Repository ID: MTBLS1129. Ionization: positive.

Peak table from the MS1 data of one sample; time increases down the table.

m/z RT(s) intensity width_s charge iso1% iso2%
667.596 161 5.1e3 2 - - -
823.773 161 4.7e3 2 - - -
617.956 161 4.3e3 2 - - -
699.603 161 3.6e3 2 - - -
699.349 161 3.6e3 2 - - -
239.966 161 7.1e3 4 - - -
728.048 161 3.7e3 3 3 101 -
273.951 161 5.9e3 2 - - -
218.974 161 5.4e3 8 - - -
377.144 161 5.2e3 2 - - -
663.681 161 4.6e3 2 - - -
336.195 161 4.3e3 2 - - -
663.524 161 4.0e3 2 3 90 -
302.078 161 3.9e3 2 - - -
272.186 161 2.0e4 2 - - -
543.616 161 1.2e4 2 3 61 -
257.975 161 5.1e3 6 - - -
147.091 162 1.4e4 3 1 11 -
215.125 162 1.1e4 3 - - -
394.085 162 6.9e3 2 - - -
506.472 162 5.8e3 2 - - -
407.188 162 3.7e3 2 - - -
830.406 162 3.5e3 3 - - -
777.883 162 2.2e4 2 2 55 -
546.286 162 1.6e4 2 - - -
948.467 162 1.5e4 2 - - -
777.634 162 1.4e4 2 2 148 -
546.487 162 1.2e4 2 - - -
682.601 162 1.2e4 2 2 46 -
546.086 162 1.0e4 2 - - -
682.849 162 8.8e3 2 - - -
682.355 162 8.2e3 2 2 127 -
506.267 162 7.4e3 2 - - -
546.690 162 6.4e3 2 - - -
506.067 162 5.9e3 2 - - -
330.203 162 5.6e3 2 - - -
632.582 162 5.1e3 2 - - -
489.465 162 4.8e3 3 - - -
632.333 162 4.0e3 2 2 95 -
541.280 162 3.6e3 3 - - -
758.772 162 2.9e4 2 1 13 -
759.172 162 2.8e4 2 - - -
407.720 162 2.0e4 2 - - -
759.374 162 1.7e4 2 - - -
489.057 162 1.5e4 2 - - -
758.573 162 1.4e4 2 1 65 -
948.210 162 1.3e4 3 - - -
407.885 162 1.2e4 2 - - -
488.859 162 1.1e4 2 - - -
766.559 162 8.3e3 3 - - -
408.051 162 7.1e3 2 - - -
766.760 162 6.6e3 4 - - -
611.068 162 6.4e3 2 - - -
461.768 162 6.3e3 3 - - -
947.964 162 5.6e3 2 - - -
438.732 162 4.5e3 3 - - -
611.321 162 4.1e3 2 - - -
461.266 163 2.7e4 2 - - -
489.258 163 1.1e4 2 - - -
614.348 163 9.0e3 2 3 115 -
766.358 163 6.4e3 3 - - -
823.762 163 6.3e3 4 - - -
526.272 163 4.9e3 2 - - -
824.103 163 4.2e3 2 - - -
272.933 163 8.4e3 5 - - -
494.868 163 5.6e3 2 - - -
700.367 163 5.6e3 2 2 43 -
560.696 163 4.7e3 2 - - -
700.608 163 4.2e3 2 - - -
618.322 163 4.0e3 2 - - -
560.294 163 3.9e3 2 - - -
823.937 163 3.8e3 3 - - -
822.437 163 3.7e3 2 - - -
494.666 163 3.7e3 3 - - -
465.921 163 6.6e3 2 3 86 -
560.496 163 5.5e3 2 - - -
573.807 163 4.4e3 2 - - -
698.373 163 4.4e3 2 2 74 -
570.469 163 3.7e3 3 3 81 -
684.558 163 3.5e3 2 - - -
231.907 164 6.0e3 4 - - -
622.319 164 5.0e3 2 - - -
174.998 164 4.5e3 2 - - -
511.759 164 4.0e3 2 - - -
948.708 164 1.7e4 4 1 9 -
948.457 164 1.7e4 3 2 69 -
478.485 164 1.0e4 2 - - -
394.874 164 6.9e3 2 3 63 -
949.208 164 6.8e3 2 - - -
766.959 164 5.3e3 2 - - -
610.697 164 4.0e3 2 3 99 -
236.073 164 3.9e3 3 - - -
638.349 164 3.6e3 2 - - -
957.947 164 3.5e3 4 - - -
478.237 165 1.3e4 2 - - -
479.020 165 6.5e3 2 2 32 -
413.881 165 5.3e3 2 3 55 -
637.313 165 4.9e3 2 3 108 -
479.278 165 4.5e3 3 - - -
958.193 165 3.6e3 4 - - -
